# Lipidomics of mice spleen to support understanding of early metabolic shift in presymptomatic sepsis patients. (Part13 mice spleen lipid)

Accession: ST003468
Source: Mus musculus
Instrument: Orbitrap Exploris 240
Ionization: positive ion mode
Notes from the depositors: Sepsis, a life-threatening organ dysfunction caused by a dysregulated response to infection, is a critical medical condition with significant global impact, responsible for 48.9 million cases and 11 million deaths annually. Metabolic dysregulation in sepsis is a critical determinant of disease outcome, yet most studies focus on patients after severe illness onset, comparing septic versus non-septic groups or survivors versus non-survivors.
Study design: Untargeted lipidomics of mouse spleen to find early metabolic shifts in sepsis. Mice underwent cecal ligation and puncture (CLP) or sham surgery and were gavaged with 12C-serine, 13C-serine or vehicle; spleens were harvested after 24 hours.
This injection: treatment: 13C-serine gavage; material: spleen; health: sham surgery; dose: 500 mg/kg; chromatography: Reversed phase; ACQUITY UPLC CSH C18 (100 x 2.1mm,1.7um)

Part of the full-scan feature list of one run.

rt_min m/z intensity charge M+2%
0.62 202.078 2.0e7 1 -
0.62 203.086 4.3e6 - -
0.63 583.377 8.3e6 2 -
0.64 430.243 3.8e7 1 -
0.65 221.074 9.9e6 1 -
0.65 219.174 4.1e6 - -
0.66 713.422 1.1e7 1 11
0.68 344.207 4.4e6 1 -
0.72 205.079 1.8e8 1 5
0.72 471.073 1.6e7 1 53
0.72 267.001 5.2e6 - -
0.73 449.349 4.8e7 1 4
0.73 393.286 2.0e7 1 -
0.73 376.259 1.9e7 1 -
0.73 477.380 4.3e6 - -
0.74 460.269 2.2e8 1 5
0.74 453.167 3.0e7 1 8
0.74 458.254 2.1e7 1 -
0.74 437.193 1.5e7 1 -
0.74 652.304 1.2e7 1 37
0.74 867.371 1.1e7 1 21
0.74 619.284 6.2e6 - -
0.74 446.254 5.7e6 - -
0.74 219.095 4.9e6 - -
0.74 587.311 4.3e6 - -
0.75 415.211 1.0e9 1 4
0.75 488.301 4.3e8 1 5
0.75 432.238 3.1e8 1 4
0.75 846.442 5.9e7 1 18
0.75 474.285 5.4e7 1 7
0.75 202.078 3.4e7 1 -
0.75 281.138 2.7e7 1 -
0.75 295.118 1.5e7 1 -
0.75 397.201 1.4e7 1 -
0.75 299.121 1.0e7 1 -
0.75 203.086 7.1e6 - -
0.75 851.398 5.3e6 1 -
0.75 516.332 5.0e6 1 -
0.76 502.316 7.7e6 1 -
0.78 250.119 3.2e7 1 -
0.80 228.269 5.6e6 - -
0.83 390.219 1.3e7 1 4
0.83 214.253 4.4e6 1 -
0.85 288.253 1.2e7 1 -
0.87 245.111 1.4e7 1 5
0.87 470.290 6.3e6 1 -
0.88 223.064 6.4e6 - -
0.89 266.150 6.3e6 1 -
0.89 506.267 5.9e6 1 32
0.89 433.178 5.0e6 1 32
0.89 210.087 4.9e6 1 -
0.95 288.253 1.4e7 1 2
1.00 568.340 1.0e7 1 8
1.04 630.479 4.2e6 1 7
1.04 746.526 4.2e6 1 14
1.05 544.340 4.3e7 1 6
1.05 526.293 4.6e6 1 -
1.05 586.453 4.4e6 1 9
1.06 702.500 6.1e6 1 11
1.07 658.474 8.2e6 1 9
1.07 542.426 4.4e6 1 7
1.08 297.082 6.4e7 - -
1.08 223.064 4.5e7 - -
1.08 389.112 3.4e7 1 20
1.08 299.062 2.9e7 1 11
1.08 520.340 2.8e7 1 6
1.08 371.101 1.9e7 1 21
1.08 298.082 1.4e7 - -
1.08 299.078 9.1e6 1 3
1.08 281.051 8.2e6 - -
1.08 434.170 8.1e6 1 19
1.08 411.094 7.8e6 1 19
1.08 225.043 7.6e6 - -
1.08 427.068 7.0e6 1 24
1.08 224.062 5.7e6 1 4
1.08 225.061 4.7e6 - -
1.09 614.448 8.2e6 1 -
1.09 502.293 7.9e6 1 6
1.09 498.400 4.2e6 1 6
1.11 570.421 9.1e6 1 7
1.11 454.374 4.2e6 1 4
1.14 526.395 7.0e6 1 7
1.15 530.288 4.5e6 1 6
1.25 282.279 5.8e6 1 5
1.30 330.337 2.4e7 1 2
1.33 400.342 1.7e7 1 4
1.33 522.355 8.4e6 1 -
1.36 496.340 4.7e7 1 6
1.37 317.248 4.7e6 1 -
1.40 426.358 7.1e6 1 -
1.42 508.188 6.4e7 1 25
1.42 529.399 2.0e7 1 7
1.42 522.204 8.5e6 1 22
1.43 463.131 2.7e8 1 26
1.43 371.101 1.4e8 1 18
1.43 297.082 1.2e8 - -
1.43 223.064 9.8e7 - -
1.43 445.120 9.2e7 1 26
1.43 480.157 5.2e7 1 28
1.43 299.062 5.2e7 - -
1.43 298.082 2.5e7 - -
1.43 355.070 1.9e7 1 19
1.43 299.078 1.5e7 1 7
1.43 281.051 1.4e7 1 10
1.43 224.063 1.4e7 1 9
1.43 225.043 1.3e7 - -
1.43 202.078 1.2e7 1 -
1.43 300.061 1.1e7 - -
1.43 225.060 9.3e6 - -
1.43 301.058 7.4e6 1 -
1.43 429.089 7.0e6 1 23
1.43 467.125 6.7e6 1 -
1.44 604.363 1.9e7 1 12
1.44 531.274 1.0e7 1 10
1.44 548.301 4.7e6 1 -
1.45 485.112 1.8e7 1 26
1.45 501.086 1.4e7 1 34
1.58 654.332 7.0e6 1 8
1.84 358.368 5.4e7 1 3
1.87 428.373 1.3e7 1 5
1.91 524.371 2.8e7 1 6
1.96 314.342 4.7e6 1 -
2.00 559.131 1.5e7 1 32
2.00 298.347 7.7e6 1 -
2.01 554.176 7.3e8 1 35
2.01 371.101 6.6e8 1 18
2.01 537.149 1.7e8 1 34
2.01 582.207 6.7e7 1 33
2.01 519.139 6.3e7 1 32
2.01 355.070 5.6e7 1 20
2.01 223.064 3.4e7 - -
2.01 202.078 2.7e7 1 -
2.01 575.105 1.7e7 1 39
2.01 596.223 1.7e7 1 39
2.01 445.120 1.1e7 1 22
2.01 297.082 9.3e6 1 18
2.01 375.094 8.3e6 1 -
2.01 315.093 8.2e6 1 -
2.01 203.086 4.9e6 - -
2.01 281.053 4.9e6 - -
2.01 482.324 4.7e6 1 -
2.02 299.062 8.5e6 1 17
2.02 225.043 7.5e6 - -
2.02 224.063 5.0e6 - -
2.05 518.369 4.4e6 1 -
2.06 284.331 1.3e7 1 -
2.15 691.530 1.5e7 1 9
2.17 686.574 1.4e7 1 10
2.18 353.266 1.1e7 1 3
2.18 745.514 9.0e6 1 12
2.18 515.396 5.7e6 2 -
2.18 415.237 4.8e6 1 3
2.24 371.101 4.8e7 1 17
2.24 355.070 7.4e6 1 18
2.25 440.410 1.1e8 1 5
2.92 633.150 1.1e7 1 43
2.92 241.074 6.3e6 - -
2.93 628.195 1.5e9 1 43
2.93 371.101 1.5e8 1 18
2.93 223.064 1.1e8 - -
2.93 611.168 7.2e7 1 42
2.93 445.120 4.7e7 1 24
2.93 593.158 4.3e7 1 40
2.93 202.078 4.0e7 1 -
2.93 649.124 1.9e7 1 46
2.93 670.242 1.4e7 1 52
2.93 203.086 8.4e6 - -
2.93 225.043 7.6e6 - -
2.93 660.223 7.2e6 1 -
2.93 299.062 4.9e6 - -
2.94 355.070 2.7e7 1 17
2.94 389.112 1.4e7 1 20
2.94 224.062 1.4e7 1 -
2.95 225.060 1.1e7 - -
2.96 656.226 7.4e7 1 41
2.96 684.257 5.0e6 - -
3.01 367.227 5.9e6 1 -
3.03 747.592 4.8e6 1 -
3.16 381.298 3.2e7 1 3
3.16 742.637 1.5e7 1 12
3.16 747.592 9.5e6 1 11
3.16 801.576 8.7e6 1 13
3.16 557.443 6.0e6 2 -
3.16 739.606 6.0e6 1 -
3.21 614.143 1.1e7 1 40
3.23 445.120 9.2e7 1 25
3.23 522.204 7.7e7 1 28
3.23 550.236 5.6e6 1 24
3.23 429.089 4.9e6 1 24
3.27 554.176 1.8e7 1 31
3.27 519.139 1.1e7 1 30
3.28 468.441 6.3e7 1 5
3.33 371.316 3.9e7 1 3
3.33 393.298 1.6e7 1 4
3.33 416.373 9.5e6 1 4
3.33 444.405 7.9e6 1 5
3.33 259.190 6.2e6 1 -
3.33 430.389 4.9e6 1 4
3.44 371.101 2.0e7 1 18
3.44 478.178 1.9e7 1 25
3.45 723.588 8.7e6 1 11
3.45 362.298 6.6e6 2 -
3.46 630.172 1.6e7 1 43
3.46 538.145 5.8e6 1 34
3.46 658.204 5.7e6 1 45
3.46 595.135 4.1e6 1 38
3.56 546.407 4.5e6 1 8
3.57 368.425 5.3e6 1 4
3.58 538.144 7.0e7 1 34
3.58 521.118 5.6e7 1 32
3.58 566.176 6.3e6 1 32
3.64 723.588 5.0e6 1 12
3.69 532.391 5.6e7 1 6
3.69 459.302 1.6e7 1 4
3.69 476.329 1.6e7 1 5
3.69 504.360 1.5e7 1 6
3.69 518.376 6.5e6 1 6
3.72 540.426 2.3e7 1 8
3.74 519.139 4.6e6 - -
3.74 716.229 4.4e6 1 -
3.75 702.214 2.3e9 1 50
3.75 202.078 4.7e7 1 -
3.75 667.177 3.6e7 - -
3.75 371.101 2.9e7 1 18
3.75 685.187 2.8e7 1 42
3.75 758.276 2.6e7 1 56
3.75 355.070 1.6e7 1 21
3.75 744.262 1.5e7 1 62
3.75 315.093 1.3e7 1 -
3.75 429.089 1.2e7 1 20
3.75 223.064 1.2e7 - -
3.75 203.086 1.1e7 - -
3.75 297.083 9.2e6 1 18
3.75 359.029 6.3e6 - -
3.75 463.131 6.0e6 1 -
3.75 225.043 5.8e6 - -
3.76 445.120 3.7e7 1 23
3.76 668.177 2.6e7 1 30
3.76 723.142 1.6e7 1 60
3.76 707.169 1.2e7 1 58
3.76 703.150 1.0e7 1 -
3.76 299.062 7.3e6 1 -
3.77 730.245 6.4e7 1 56
3.77 734.242 6.2e6 1 -
3.78 593.158 2.0e7 1 33
3.79 628.195 1.1e7 1 41
3.80 656.226 5.3e6 1 40
3.84 572.423 6.4e6 1 8
3.93 338.342 1.4e7 1 3
3.93 675.676 8.4e6 1 12
3.95 688.162 8.5e6 1 48
4.04 669.155 4.4e6 1 49
4.10 470.420 1.4e7 1 5
4.10 492.402 5.8e6 1 5
4.10 543.510 5.6e6 1 7
4.12 667.177 1.8e7 1 46
4.12 338.342 5.4e6 1 3
4.12 595.137 4.7e6 1 37
4.16 596.223 2.4e8 1 37
4.16 519.139 3.4e7 1 28
4.16 624.255 7.8e6 1 36
4.18 503.887 4.3e6 2 -
4.36 762.180 4.3e7 1 57
4.40 790.212 4.2e6 1 60
4.47 552.197 5.7e7 1 34
4.47 371.101 1.1e7 1 16
4.47 445.120 4.3e6 1 26
4.51 801.552 7.0e6 1 16
4.51 822.482 4.4e6 1 22
4.55 751.619 4.4e6 1 13
4.55 376.313 4.2e6 2 -
4.57 612.163 1.3e8 1 42
4.57 595.137 7.3e6 1 42
4.60 554.442 5.3e6 1 8
4.72 552.197 1.3e7 1 34
4.74 800.161 5.7e6 - -
4.75 798.162 1.1e7 - -
4.75 778.156 6.1e6 1 -
4.77 776.232 2.0e9 1 60
4.77 741.195 2.7e7 1 69
4.77 818.281 1.6e7 1 58
4.77 355.070 1.0e7 1 18
4.77 371.101 9.2e6 1 18
4.77 203.086 9.2e6 - -
4.77 299.062 8.3e6 1 -
4.77 445.120 7.7e6 1 34
4.77 777.159 6.3e6 - -
4.77 782.186 5.8e6 - -
4.77 803.244 4.9e6 - -
4.77 389.112 4.7e6 - -
4.77 359.028 4.5e6 - -
4.78 202.078 3.5e7 1 -
4.78 832.295 3.2e7 1 66
4.78 799.160 1.0e7 - -
4.78 781.187 7.1e6 - -
4.78 783.186 4.7e6 1 34
4.79 804.264 7.2e7 1 65
4.79 797.161 1.4e7 - -
4.82 726.530 1.9e7 1 12
4.82 670.468 1.7e7 1 13
4.86 552.197 6.1e6 1 -
4.93 762.180 7.3e7 1 59
4.94 790.211 4.3e6 1 51
5.03 568.457 1.7e7 1 8
5.27 686.182 7.9e6 1 49
5.30 762.180 6.3e7 1 57
5.30 783.110 4.6e6 1 68
5.31 790.212 1.6e7 1 56
5.31 804.227 5.3e6 1 63
5.39 854.569 7.7e6 1 19
5.42 670.242 2.7e8 1 46
5.42 593.158 8.1e6 1 41
5.42 698.274 7.7e6 1 45
5.42 912.197 5.6e6 - -
5.43 913.198 5.2e6 1 46
5.55 762.180 1.2e7 1 58
5.56 790.212 6.1e6 1 55
5.68 912.197 6.6e6 1 74
5.68 612.200 4.2e6 1 40
5.75 780.554 7.1e6 1 18
5.76 686.182 1.0e8 1 49
5.76 830.569 1.1e7 1 17
5.76 742.245 9.2e6 1 49
5.76 730.538 5.2e6 1 12
5.77 836.199 6.9e6 1 67
5.82 940.229 5.3e6 1 82
5.84 912.197 1.2e7 1 74
5.84 968.260 4.8e6 1 81
5.88 626.216 8.8e7 1 44
5.88 654.247 5.4e6 1 40
5.89 371.101 4.6e6 1 18
5.98 762.180 1.2e7 1 57
6.00 593.158 5.7e6 1 38
6.02 238.099 1.0e7 - -
6.09 806.569 4.6e7 1 15
6.09 702.214 1.1e7 1 48
6.09 780.553 6.6e6 1 -
6.09 685.187 5.8e6 - -
6.09 686.186 4.4e6 1 36
6.10 756.554 8.4e6 1 -
6.14 879.284 5.0e7 1 47
6.15 202.078 2.3e7 1 -
6.15 203.086 4.1e6 - -
6.16 850.251 1.6e9 1 69
6.16 906.314 4.5e7 1 70
6.16 892.299 1.7e7 1 69
6.16 815.213 1.4e7 1 66
6.16 871.180 1.3e7 1 67
6.16 355.070 9.5e6 1 17
6.16 851.360 8.6e6 1 45
6.16 851.166 7.2e6 1 41
6.16 299.062 5.1e6 1 16
6.16 359.029 4.5e6 1 -
6.17 878.283 5.5e7 - -
6.17 891.277 4.3e6 - -
6.27 626.216 1.0e7 1 43
6.30 702.214 5.5e7 1 51
6.30 595.137 1.2e7 1 40
6.30 744.260 4.1e6 1 50
6.31 685.187 1.4e7 1 55
6.31 723.143 5.1e6 1 55
6.33 730.245 1.2e7 1 48
6.35 782.569 3.5e7 1 14
6.36 754.562 1.3e7 1 -
6.36 698.499 1.2e7 1 13
6.36 836.199 9.3e6 1 63
6.46 626.216 6.5e6 1 39
6.53 730.245 2.9e7 - -
6.53 732.244 1.4e7 - -
6.53 708.170 8.0e6 - -
6.53 745.261 7.9e6 - -
6.54 723.143 1.1e7 1 55
6.55 685.187 1.2e7 - -
6.55 563.074 4.3e6 1 37
6.57 702.214 2.7e8 1 50
6.57 595.137 5.0e7 1 38
6.57 667.177 2.4e7 1 48
6.57 707.169 1.3e7 - -
6.57 744.260 1.2e7 - -
6.57 686.187 9.3e6 1 35
6.57 746.259 6.3e6 - -
6.57 709.168 6.2e6 1 21
6.57 651.146 4.5e6 1 49
6.59 731.246 1.9e7 - -
6.59 733.243 6.8e6 - -
6.60 832.585 1.0e7 1 18
6.60 759.588 1.0e7 1 12
6.60 764.520 5.0e6 1 17
6.61 816.590 5.9e6 1 18
6.61 570.547 4.2e6 1 9
6.62 756.554 1.5e7 1 10
6.62 882.601 5.3e6 1 25
6.64 744.554 1.7e7 1 13
6.67 766.575 8.8e6 1 12
6.67 371.265 4.2e6 2 -
6.71 703.575 3.8e8 1 12
6.75 725.557 1.3e7 1 13
6.78 828.551 5.4e6 1 19
6.79 806.569 9.5e7 1 21
6.88 706.538 2.4e7 1 11
